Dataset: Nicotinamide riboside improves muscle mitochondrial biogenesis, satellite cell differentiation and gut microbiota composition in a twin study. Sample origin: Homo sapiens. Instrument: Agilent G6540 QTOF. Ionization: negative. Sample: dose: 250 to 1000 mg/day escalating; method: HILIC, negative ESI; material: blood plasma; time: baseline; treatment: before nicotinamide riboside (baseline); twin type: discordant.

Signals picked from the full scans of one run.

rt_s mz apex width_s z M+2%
729 392.993 1.2e3 17 - -
729 354.999 1.1e3 4 - -
729 743.004 1.1e3 7 - -
729 254.988 9.2e2 22 - -
729 975.016 8.5e2 5 - -
729 909.010 8.4e2 12 - -
730 705.000 1.2e3 45 - -
730 362.993 1.1e3 32 - -
730 330.993 1.1e3 13 - -
730 845.004 9.8e2 41 - -
730 768.997 9.7e2 8 - -
730 638.998 1.3e3 14 - -
730 312.989 1.2e3 9 - -
730 298.995 1.2e3 24 - -
730 771.000 9.5e2 7 - -
730 807.011 9.2e2 5 - -
731 402.995 1.3e3 5 - -
731 590.998 1.2e3 28 - -
731 849.005 1.0e3 21 - -
731 624.994 9.7e2 2 - -
731 735.001 9.5e2 18 - -
731 943.013 9.5e2 4 - -
732 727.002 1.1e3 14 - -
732 404.992 1.0e3 11 - -
732 750.999 9.6e2 6 - -
732 292.986 9.2e2 3 - -
732 644.994 8.7e2 10 - -
732 777.010 1.2e3 4 - -
732 965.008 9.3e2 23 - -
733 460.993 1.3e3 5 - -
733 527.000 1.0e3 7 - -
733 190.994 8.3e2 6 - -
733 476.999 1.1e3 4 - -
733 806.998 8.1e2 6 - -
734 348.999 1.1e3 6 - -
734 558.995 1.1e3 20 1 -
734 780.998 9.5e2 23 - -
735 444.991 1.2e3 10 - -
735 336.997 9.8e2 2 - -
735 738.999 9.4e2 12 - -
735 848.995 8.3e2 4 - -
736 510.993 1.0e3 13 - -
736 247.000 8.2e2 6 - -
736 955.006 8.1e2 17 - -
737 588.998 1.2e3 32 - -
737 596.996 1.1e3 5 - -
737 380.994 1.1e3 12 - -
737 272.996 9.8e2 4 - -
737 284.996 9.6e2 6 - -
737 364.989 9.5e2 9 - -
737 526.993 1.2e3 7 - -
737 973.011 8.8e2 17 - -
737 1005.004 8.7e2 12 - -
738 574.999 1.3e3 40 - -
738 821.000 1.1e3 10 - -
738 1023.003 8.8e2 10 - -
738 667.000 1.3e3 41 - -
738 603.004 1.0e3 7 - -
738 761.003 9.4e2 5 - -
738 899.012 8.8e2 10 - -
739 619.001 1.3e3 18 - -
739 713.002 1.2e3 40 - -
739 799.002 1.1e3 15 - -
739 592.994 9.8e2 13 - -
739 782.999 8.1e2 5 - -
740 652.999 1.2e3 31 - -
740 531.000 1.0e3 12 - -
740 867.006 8.4e2 11 - -
740 579.000 1.2e3 20 - -
740 446.998 1.2e3 9 - -
740 418.999 1.2e3 6 - -
740 722.999 1.2e3 12 - -
740 414.993 1.1e3 2 - -
740 556.992 1.1e3 7 - -
740 931.015 8.2e2 6 - -
741 677.002 1.3e3 14 - -
741 476.987 1.3e3 9 - -
741 564.995 1.2e3 4 - -
741 672.996 1.2e3 10 - -
741 949.005 9.0e2 29 - -
741 929.000 8.6e2 3 - -
741 280.987 1.1e3 6 - -
741 789.007 1.1e3 13 - -
741 370.998 1.1e3 9 - -
742 520.991 1.2e3 6 - -
742 727.003 1.2e3 12 - -
742 442.997 1.2e3 7 - -
742 529.003 1.1e3 7 - -
743 494.999 1.1e3 5 - -
743 713.010 1.0e3 9 - -
743 665.003 1.2e3 17 - -
744 518.999 1.2e3 6 - -
744 817.001 9.3e2 14 - -
744 352.993 1.2e3 12 - -
744 981.001 8.3e2 8 - -
745 336.991 1.1e3 6 - -
745 836.997 8.2e2 7 - -
746 595.005 1.3e3 4 - -
746 384.997 1.3e3 12 - -
